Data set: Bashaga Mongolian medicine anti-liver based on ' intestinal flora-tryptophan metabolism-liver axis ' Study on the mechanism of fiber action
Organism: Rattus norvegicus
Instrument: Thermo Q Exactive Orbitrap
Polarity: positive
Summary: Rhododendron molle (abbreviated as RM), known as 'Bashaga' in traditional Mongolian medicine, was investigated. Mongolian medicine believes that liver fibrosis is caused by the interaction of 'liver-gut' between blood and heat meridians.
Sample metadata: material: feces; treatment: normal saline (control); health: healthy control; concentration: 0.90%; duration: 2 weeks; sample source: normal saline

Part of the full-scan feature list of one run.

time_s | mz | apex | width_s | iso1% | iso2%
92 | 114.0667 | 1.9e6 | 21 | - | -
92 | 148.1275 | 1.6e6 | 9 | - | -
92 | 175.1081 | 1.5e6 | 17 | - | -
92 | 154.0500 | 1.4e6 | 9 | - | -
92 | 144.1023 | 1.3e6 | 13 | - | -
92 | 303.1191 | 9.7e5 | 17 | - | -
92 | 233.1135 | 9.5e5 | 19 | - | -
92 | 201.0873 | 7.0e5 | 13 | - | -
92 | 143.0818 | 6.8e5 | 15 | - | -
92 | 142.0865 | 6.3e5 | 15 | - | -
92 | 170.0814 | 5.9e5 | 17 | - | -
92 | 187.1081 | 5.7e5 | 21 | - | -
92 | 217.1186 | 5.2e5 | 21 | - | -
92 | 320.1455 | 4.7e5 | 13 | - | -
92 | 305.1346 | 4.1e5 | 9 | - | -
92 | 254.1139 | 4.0e5 | 23 | - | -
92 | 155.0816 | 3.5e5 | 11 | - | -
92 | 229.0710 | 3.4e5 | 15 | - | -
92 | 172.0970 | 3.4e5 | 21 | - | -
92 | 212.1033 | 2.9e5 | 25 | - | -
92 | 126.0917 | 2.9e5 | 9 | - | -
92 | 157.0975 | 2.8e5 | 17 | - | -
92 | 113.0239 | 2.8e5 | 74 | - | -
94 | 160.1335 | 1.7e6 | 9 | - | -
94 | 280.1394 | 1.6e6 | 13 | - | -
94 | 262.1288 | 9.9e5 | 17 | - | -
94 | 271.0464 | 5.5e5 | 21 | - | -
94 | 123.0557 | 5.0e5 | 25 | - | -
94 | 188.1032 | 4.7e5 | 11 | - | -
94 | 204.1234 | 4.6e5 | 21 | - | -
94 | 315.1554 | 4.4e5 | 11 | - | -
94 | 146.1542 | 4.3e5 | 9 | - | -
94 | 131.1183 | 3.9e5 | 17 | - | -
94 | 129.1026 | 3.3e5 | 15 | - | -
94 | 201.1237 | 3.3e5 | 9 | - | -
94 | 248.1494 | 3.1e5 | 11 | - | -
94 | 129.0550 | 2.8e5 | 13 | - | -
94 | 276.1446 | 2.1e5 | 6 | - | -
94 | 264.0768 | 2.1e5 | 15 | - | -
96 | 527.1587 | 1.2e6 | 19 | - | -
96 | 272.0654 | 7.8e5 | 11 | - | -
96 | 383.0275 | 6.9e5 | 17 | - | -
96 | 145.9902 | 5.3e5 | 13 | - | -
96 | 413.0381 | 5.2e5 | 19 | - | -
96 | 460.0389 | 4.6e5 | 15 | - | -
96 | 605.1015 | 4.0e5 | 9 | - | -
96 | 174.0876 | 4.0e5 | 42 | - | -
96 | 406.1325 | 3.6e5 | 15 | - | -
96 | 288.1446 | 3.4e5 | 11 | - | -
96 | 595.0724 | 3.1e5 | 13 | - | -
96 | 363.1402 | 3.0e5 | 11 | - | -
96 | 529.0854 | 2.9e5 | 11 | - | -
96 | 150.9691 | 2.6e5 | 15 | - | -
96 | 200.9847 | 2.5e5 | 13 | - | -
96 | 141.9530 | 2.4e5 | 7 | - | -
96 | 114.9640 | 2.3e5 | 11 | - | -
98 | 173.9851 | 1.3e6 | 15 | - | -
98 | 127.9797 | 7.3e5 | 13 | - | -
98 | 104.9639 | 5.5e5 | 13 | - | -
98 | 437.1270 | 3.8e5 | 15 | - | -
100 | 168.9828 | 1.6e5 | 9 | - | -
100 | 146.0603 | 9.9e4 | 43 | - | -
103 | 172.9775 | 1.4e6 | 23 | - | -
103 | 146.9616 | 6.7e5 | 56 | - | -
103 | 149.9613 | 4.5e5 | 21 | - | -
103 | 144.9825 | 3.3e5 | 28 | - | -
103 | 162.9928 | 3.0e5 | 15 | - | -
103 | 144.9978 | 2.3e5 | 13 | - | -
103 | 159.0135 | 2.2e5 | 11 | - | -
103 | 340.1243 | 2.1e5 | 23 | - | -
103 | 130.0172 | 2.1e5 | 11 | - | -
103 | 190.9878 | 1.9e5 | 15 | - | -
103 | 216.9672 | 1.8e5 | 15 | - | -
103 | 183.9695 | 1.8e5 | 19 | - | -
103 | 105.0039 | 1.4e5 | 26 | - | -
103 | 116.9661 | 1.4e5 | 13 | - | -
103 | 283.1494 | 1.2e5 | 43 | - | -
103 | 114.9486 | 1.2e5 | 26 | - | -
103 | 156.9829 | 1.2e5 | 23 | - | -
103 | 280.1626 | 1.0e5 | 23 | - | -
105 | 115.9645 | 2.0e5 | 17 | - | -
105 | 130.9821 | 1.9e5 | 21 | - | -
105 | 183.9889 | 1.8e5 | 13 | - | -
105 | 328.1605 | 1.7e5 | 9 | - | -
105 | 296.1446 | 1.1e5 | 43 | - | -
107 | 217.0686 | 3.9e5 | 30 | - | -
107 | 179.1070 | 9.0e4 | 23 | - | -
111 | 145.9547 | 9.1e5 | 47 | - | -
111 | 182.9622 | 6.2e5 | 56 | - | -
111 | 158.9724 | 5.4e5 | 30 | - | -
111 | 114.9646 | 4.8e5 | 30 | - | -
111 | 229.9750 | 4.6e5 | 17 | - | -
111 | 186.9813 | 4.2e5 | 47 | - | -
111 | 117.9802 | 2.9e5 | 30 | - | -
111 | 141.9543 | 2.7e5 | 43 | - | -
111 | 129.9793 | 2.6e5 | 36 | - | -
111 | 115.9798 | 2.6e5 | 41 | - | -
111 | 203.9594 | 2.3e5 | 43 | - | -
111 | 142.9914 | 2.3e5 | 34 | - | -
111 | 219.1747 | 1.5e5 | 43 | - | -
111 | 218.8681 | 1.5e5 | 12 | - | -
111 | 153.9982 | 1.3e5 | 17 | - | -
111 | 105.9353 | 1.3e5 | 23 | - | -
111 | 138.9957 | 1.3e5 | 26 | - | -
111 | 167.9671 | 1.2e5 | 19 | - | -
111 | 131.9510 | 1.2e5 | 23 | - | -
111 | 138.4803 | 1.2e5 | 15 | - | -
111 | 129.9590 | 1.1e5 | 43 | - | -
111 | 254.8442 | 1.1e5 | 15 | - | -
111 | 303.9212 | 1.1e5 | 19 | - | -
111 | 167.9748 | 1.0e5 | 19 | - | -
111 | 220.9747 | 1.0e5 | 17 | - | -
111 | 211.9314 | 1.0e5 | 38 | - | -
111 | 284.9826 | 8.5e4 | 17 | - | -
111 | 111.0810 | 8.5e4 | 36 | - | -
111 | 147.9694 | 8.2e4 | 10 | - | -
111 | 125.0237 | 8.1e4 | 23 | - | -
111 | 153.9804 | 8.1e4 | 15 | - | -
111 | 174.9537 | 8.0e4 | 23 | - | -
111 | 327.0085 | 8.0e4 | 23 | - | -
113 | 157.9742 | 1.8e6 | 47 | - | -
113 | 142.9593 | 1.4e6 | 51 | 17 | -
113 | 140.9619 | 1.0e6 | 45 | 15 | 19
113 | 287.8891 | 9.9e5 | 12 | - | -
113 | 163.9653 | 9.6e5 | 30 | 9 | 12
113 | 107.9510 | 9.1e5 | 32 | - | -
113 | 184.9859 | 8.9e5 | 47 | - | -
113 | 126.9723 | 8.7e5 | 53 | - | -
113 | 131.9301 | 8.6e5 | 47 | - | -
113 | 149.9406 | 7.5e5 | 47 | - | -
113 | 246.8625 | 7.2e5 | 12 | - | -
113 | 160.9698 | 5.9e5 | 32 | - | -
113 | 162.9691 | 5.6e5 | 21 | - | -
113 | 241.8841 | 5.3e5 | 17 | - | -
113 | 116.9724 | 5.1e5 | 53 | - | -
113 | 305.8998 | 5.0e5 | 12 | - | -
113 | 259.8947 | 5.0e5 | 15 | - | -
113 | 140.9960 | 4.7e5 | 58 | - | -
113 | 100.9323 | 4.6e5 | 49 | - | -
113 | 160.9645 | 2.8e5 | 47 | - | -
113 | 133.9271 | 2.6e5 | 43 | - | -
113 | 151.9378 | 2.1e5 | 43 | - | -
113 | 242.8921 | 2.0e5 | 45 | - | -
113 | 203.9721 | 1.9e5 | 30 | - | -
113 | 201.9725 | 1.9e5 | 39 | - | -
113 | 427.3575 | 1.8e5 | 25 | - | -
113 | 116.9522 | 1.7e5 | 21 | - | -
113 | 118.9678 | 1.6e5 | 38 | - | -
113 | 113.9600 | 1.6e5 | 43 | - | -
113 | 274.9016 | 1.5e5 | 17 | - | -
113 | 303.8842 | 1.5e5 | 21 | - | -
113 | 225.8857 | 1.5e5 | 19 | - | -
113 | 109.1018 | 1.4e5 | 45 | - | -
113 | 164.9484 | 1.3e5 | 19 | - | -
113 | 272.1721 | 1.2e5 | 19 | - | -
113 | 318.9081 | 1.2e5 | 15 | - | -
113 | 129.0204 | 1.1e5 | 26 | - | -
113 | 221.1540 | 1.1e5 | 23 | - | -
113 | 231.8995 | 1.1e5 | 21 | - | -
113 | 279.8967 | 1.0e5 | 21 | - | -
113 | 263.8657 | 1.0e5 | 15 | - | -
113 | 296.0146 | 9.7e4 | 21 | - | -
113 | 202.8737 | 9.1e4 | 17 | - | -
113 | 128.0347 | 8.4e4 | 12 | - | -
115 | 264.8732 | 1.7e6 | 12 | - | -
115 | 148.9773 | 1.7e6 | 45 | - | -
115 | 276.8970 | 1.3e6 | 17 | - | -
115 | 136.9534 | 1.1e6 | 21 | - | -
115 | 142.9671 | 8.2e5 | 70 | - | -
115 | 282.8838 | 5.5e5 | 15 | - | -
115 | 125.9614 | 4.2e5 | 34 | - | -
115 | 177.9800 | 3.6e5 | 34 | - | -
115 | 114.9567 | 3.6e5 | 34 | - | -
115 | 119.9514 | 3.4e5 | 43 | - | -
115 | 253.8809 | 3.2e5 | 17 | - | -
115 | 236.8783 | 3.2e5 | 21 | - | -
115 | 108.9588 | 2.6e5 | 26 | - | -
115 | 163.9405 | 2.5e5 | 36 | - | -
115 | 262.8779 | 2.4e5 | 17 | - | -
115 | 159.9750 | 2.3e5 | 15 | - | -
115 | 281.8759 | 2.2e5 | 19 | - | -
115 | 178.9601 | 2.1e5 | 43 | - | -
115 | 187.9644 | 2.0e5 | 41 | - | -
115 | 377.0170 | 2.0e5 | 19 | - | -
115 | 159.9624 | 2.0e5 | 43 | - | -
115 | 295.8712 | 2.0e5 | 17 | - | -
115 | 179.9718 | 1.9e5 | 41 | - | -
115 | 177.9567 | 1.9e5 | 23 | - | -
115 | 308.9002 | 1.8e5 | 36 | - | -
115 | 178.9753 | 1.8e5 | 32 | - | -
115 | 193.9305 | 1.7e5 | 17 | - | -
115 | 235.8705 | 1.6e5 | 17 | - | -
115 | 254.8888 | 1.6e5 | 12 | - | -
115 | 102.9709 | 1.5e5 | 32 | - | -
115 | 198.9783 | 1.5e5 | 28 | - | -
115 | 201.8651 | 1.5e5 | 23 | - | -
115 | 363.7902 | 1.4e5 | 10 | - | -
115 | 167.4630 | 1.4e5 | 19 | - | -
115 | 304.8920 | 1.4e5 | 19 | - | -
115 | 117.9462 | 1.4e5 | 12 | - | -
115 | 132.9698 | 1.3e5 | 19 | - | -
115 | 113.9683 | 1.2e5 | 17 | - | -
115 | 219.8760 | 1.1e5 | 21 | - | -
115 | 121.9666 | 1.1e5 | 19 | - | -
115 | 147.9522 | 1.1e5 | 26 | - | -
115 | 243.9000 | 1.1e5 | 21 | - | -
115 | 143.9749 | 1.1e5 | 19 | - | -
115 | 259.1042 | 1.1e5 | 8 | - | -
115 | 179.9804 | 1.1e5 | 21 | - | -
115 | 113.9675 | 1.0e5 | 17 | - | -
115 | 163.0393 | 1.0e5 | 45 | - | -
115 | 220.8843 | 1.0e5 | 17 | - | -
115 | 144.1386 | 1.0e5 | 41 | - | -
115 | 132.9752 | 1.0e5 | 19 | - | -
115 | 381.8004 | 9.7e4 | 10 | - | -
115 | 102.9487 | 9.3e4 | 23 | - | -
115 | 175.9774 | 9.1e4 | 19 | - | -
115 | 132.9677 | 8.9e4 | 26 | - | -
115 | 119.9756 | 8.9e4 | 15 | - | -
115 | 101.9409 | 8.4e4 | 26 | - | -
117 | 219.0978 | 6.5e5 | 15 | - | -
117 | 137.9644 | 4.9e5 | 62 | - | -
117 | 172.1083 | 3.6e5 | 13 | - | -
117 | 115.9645 | 3.5e5 | 28 | - | -
117 | 172.0607 | 3.3e5 | 23 | - | -
117 | 140.0822 | 2.4e5 | 11 | - | -
117 | 221.9626 | 2.2e5 | 28 | - | -
117 | 216.0982 | 2.0e5 | 23 | - | -
117 | 248.9013 | 2.0e5 | 21 | - | -
117 | 153.9562 | 1.9e5 | 25 | - | -
117 | 146.9378 | 1.5e5 | 21 | - | -
117 | 275.8891 | 1.5e5 | 21 | - | -
117 | 156.9752 | 1.4e5 | 43 | - | -
117 | 251.0215 | 1.3e5 | 15 | - | -
117 | 115.0758 | 1.3e5 | 43 | - | -
117 | 108.9143 | 1.2e5 | 21 | - | -
117 | 112.9564 | 1.2e5 | 21 | - | -
117 | 117.9352 | 1.1e5 | 32 | - | -
117 | 379.0841 | 9.7e4 | 19 | - | -
117 | 170.0967 | 9.6e4 | 23 | - | -
117 | 311.0062 | 9.5e4 | 21 | - | -
117 | 293.0161 | 8.0e4 | 17 | - | -
117 | 143.1069 | 8.0e4 | 23 | - | -
119 | 174.0764 | 9.2e5 | 26 | - | -
119 | 135.9457 | 6.2e5 | 36 | - | -
119 | 218.0114 | 4.1e5 | 15 | - | -
119 | 188.1033 | 3.6e5 | 13 | - | -
119 | 164.0344 | 1.4e5 | 43 | - | -
119 | 200.0921 | 1.4e5 | 19 | - | -
119 | 135.0443 | 8.1e4 | 41 | - | -
122 | 224.1397 | 4.3e5 | 21 | - | -
122 | 116.9666 | 2.3e5 | 34 | - | -
122 | 161.0963 | 1.3e5 | 49 | - | -
122 | 257.2478 | 8.5e4 | 36 | - | -
122 | 402.1971 | 8.3e4 | 15 | - | -
124 | 162.0763 | 4.7e5 | 19 | - | -
124 | 262.9852 | 2.9e5 | 21 | - | -
124 | 212.1132 | 2.1e5 | 15 | - | -
124 | 246.0611 | 1.6e5 | 9 | - | -
124 | 129.0662 | 1.3e5 | 21 | - | -
124 | 316.1032 | 1.2e5 | 15 | - | -
124 | 107.0497 | 1.0e5 | 19 | - | -
126 | 280.1394 | 1.2e6 | 13 | 14 | -
126 | 169.9902 | 1.1e6 | 11 | - | -
126 | 233.1135 | 9.0e5 | 11 | - | -
126 | 241.9749 | 8.8e5 | 11 | - | -
126 | 204.0441 | 5.6e5 | 11 | - | -
126 | 248.1495 | 4.9e5 | 13 | - | -
126 | 305.1348 | 4.2e5 | 15 | - | -
126 | 361.0782 | 4.0e5 | 11 | - | -
126 | 432.1718 | 3.1e5 | 11 | - | -
126 | 469.0646 | 3.1e5 | 13 | - | -
126 | 126.0918 | 3.0e5 | 13 | - | -
126 | 130.0977 | 2.9e5 | 19 | - | -
126 | 192.1234 | 2.9e5 | 11 | - | -
126 | 202.1078 | 2.8e5 | 13 | - | -
126 | 275.1239 | 2.7e5 | 11 | - | -
126 | 363.1402 | 2.5e5 | 11 | - | -
126 | 274.1878 | 2.1e5 | 9 | - | -
126 | 395.0272 | 1.9e5 | 7 | - | -
126 | 247.1296 | 1.9e5 | 15 | - | -
126 | 190.0170 | 1.8e5 | 11 | - | -
126 | 273.1198 | 1.8e5 | 11 | - | -
126 | 153.1025 | 1.5e5 | 15 | - | -
126 | 306.1298 | 1.4e5 | 25 | - | -
126 | 263.1242 | 1.3e5 | 26 | - | -
126 | 110.0606 | 1.2e5 | 11 | - | -
126 | 379.1215 | 9.8e4 | 19 | - | -
128 | 146.1178 | 1.9e6 | 9 | - | -
128 | 112.0511 | 1.6e6 | 9 | - | -
128 | 189.1237 | 1.4e6 | 9 | - | -
128 | 144.1022 | 1.3e6 | 11 | - | -
128 | 152.0709 | 1.3e6 | 11 | - | -
128 | 219.1343 | 1.2e6 | 9 | - | -
128 | 285.1448 | 1.2e6 | 11 | - | -
128 | 204.1234 | 1.2e6 | 11 | - | -
128 | 262.1289 | 1.1e6 | 11 | - | -
128 | 230.1139 | 1.0e6 | 11 | - | -
128 | 146.1542 | 1.0e6 | 9 | - | -
128 | 315.1553 | 9.5e5 | 13 | - | -
128 | 218.1390 | 9.5e5 | 11 | - | -
128 | 128.0710 | 9.3e5 | 13 | - | -
128 | 258.1088 | 8.4e5 | 13 | 14 | -
128 | 173.0924 | 8.2e5 | 11 | - | -
128 | 154.0865 | 8.1e5 | 11 | - | -
128 | 244.0931 | 7.7e5 | 9 | - | -
128 | 160.0971 | 7.5e5 | 11 | - | -
128 | 234.1340 | 7.5e5 | 13 | - | -
128 | 245.0771 | 6.5e5 | 9 | - | -
128 | 154.0501 | 6.5e5 | 11 | - | -
128 | 209.0559 | 6.4e5 | 9 | - | -
128 | 288.1444 | 6.1e5 | 17 | - | -
128 | 157.0975 | 5.9e5 | 9 | - | -
128 | 322.1500 | 5.3e5 | 13 | - | -
128 | 216.1234 | 5.1e5 | 13 | - | -
128 | 201.1238 | 5.1e5 | 11 | - | -
128 | 220.1183 | 5.1e5 | 13 | - | -
128 | 176.0920 | 5.0e5 | 13 | - | -
128 | 306.1548 | 4.7e5 | 13 | - | -
128 | 236.1496 | 4.6e5 | 13 | - | -
128 | 203.1029 | 4.6e5 | 11 | - | -
128 | 170.0814 | 4.6e5 | 19 | - | -
128 | 250.1289 | 4.5e5 | 13 | - | -
128 | 115.0507 | 4.5e5 | 11 | - | -
128 | 203.1142 | 4.5e5 | 11 | - | -
128 | 158.1179 | 4.5e5 | 11 | - | -
128 | 146.0926 | 4.4e5 | 11 | - | -
128 | 232.1183 | 4.4e5 | 11 | - | -
128 | 206.1030 | 4.3e5 | 15 | - | -
128 | 159.1131 | 4.3e5 | 9 | - | -
128 | 296.0992 | 3.8e5 | 6 | - | -
128 | 182.0815 | 3.6e5 | 11 | - | -
128 | 210.0764 | 3.5e5 | 9 | - | -
128 | 301.1509 | 3.2e5 | 9 | - | -
128 | 199.1193 | 3.2e5 | 9 | - | -
128 | 260.1607 | 3.1e5 | 9 | - | -
128 | 196.0609 | 3.0e5 | 13 | - | -
128 | 325.1132 | 3.0e5 | 13 | - | -
128 | 259.9856 | 3.0e5 | 11 | - | -
128 | 224.1145 | 2.9e5 | 9 | - | -
128 | 150.0777 | 2.8e5 | 11 | - | -
128 | 180.0770 | 2.7e5 | 9 | - | -
128 | 195.0768 | 2.7e5 | 11 | - | -
128 | 371.1819 | 2.6e5 | 9 | - | -
128 | 213.0872 | 2.6e5 | 11 | - | -
128 | 247.0928 | 2.6e5 | 9 | - | -
128 | 246.1450 | 2.5e5 | 9 | - | -
128 | 320.1456 | 2.5e5 | 11 | - | -
128 | 261.1448 | 2.3e5 | 17 | - | -
128 | 245.1499 | 2.1e5 | 15 | - | -
128 | 215.1030 | 2.1e5 | 11 | - | -
128 | 185.0925 | 1.9e5 | 15 | - | -
128 | 179.0454 | 1.7e5 | 9 | - | -
128 | 721.1475 | 1.6e5 | 9 | - | -
128 | 216.0871 | 1.5e5 | 11 | - | -
128 | 155.0341 | 1.4e5 | 17 | - | -
128 | 202.9875 | 1.4e5 | 26 | - | -
128 | 272.1134 | 1.4e5 | 11 | - | -
128 | 310.1500 | 1.3e5 | 13 | - | -
128 | 146.9819 | 1.2e5 | 34 | - | -
128 | 497.1481 | 1.1e5 | 13 | - | -
130 | 184.9647 | 1.7e6 | 6 | - | -
130 | 225.9913 | 1.6e6 | 9 | - | -
130 | 195.1132 | 1.5e6 | 11 | 10 | -
130 | 230.9702 | 1.5e6 | 9 | - | -
130 | 202.9753 | 1.3e6 | 9 | - | -
130 | 156.1023 | 9.8e5 | 11 | - | -
130 | 278.9814 | 6.9e5 | 6 | - | -
130 | 307.1503 | 5.9e5 | 11 | - | -
130 | 229.9624 | 5.7e5 | 9 | - | -
130 | 222.0877 | 4.4e5 | 15 | - | -
130 | 241.1298 | 4.3e5 | 11 | - | -
130 | 150.0270 | 3.1e5 | 51 | - | -
130 | 484.2033 | 2.6e5 | 11 | - | -
130 | 210.9643 | 2.5e5 | 9 | - | -
130 | 155.0454 | 2.4e5 | 11 | - | -
130 | 437.1269 | 2.0e5 | 15 | - | -
130 | 522.2034 | 1.6e5 | 13 | - | -
130 | 271.2634 | 1.6e5 | 45 | - | -
130 | 201.9675 | 1.3e5 | 9 | - | -
130 | 312.8843 | 1.3e5 | 9 | - | -
130 | 226.9753 | 1.2e5 | 24 | - | -
132 | 154.0614 | 1.1e6 | 9 | - | -
132 | 207.9807 | 5.3e5 | 9 | - | -
132 | 253.9861 | 4.3e5 | 9 | - | -
132 | 336.1657 | 3.6e5 | 17 | - | -
132 | 605.1016 | 2.8e5 | 15 | - | -
132 | 212.1032 | 2.7e5 | 15 | - | -
132 | 242.9940 | 2.1e5 | 9 | - | -
132 | 249.0066 | 2.1e5 | 13 | - | -
132 | 527.1588 | 2.0e5 | 19 | - | -
132 | 187.0028 | 1.9e5 | 19 | - | -
132 | 235.9603 | 1.6e5 | 36 | - | -
132 | 523.1316 | 1.5e5 | 15 | - | -
132 | 331.9162 | 1.3e5 | 34 | - | -
132 | 278.1351 | 1.3e5 | 9 | - | -
132 | 259.1041 | 1.2e5 | 9 | - | -
135 | 104.0534 | 1.7e6 | 11 | - | -
135 | 143.9593 | 1.2e6 | 17 | - | -
135 | 168.1135 | 5.1e5 | 13 | - | -
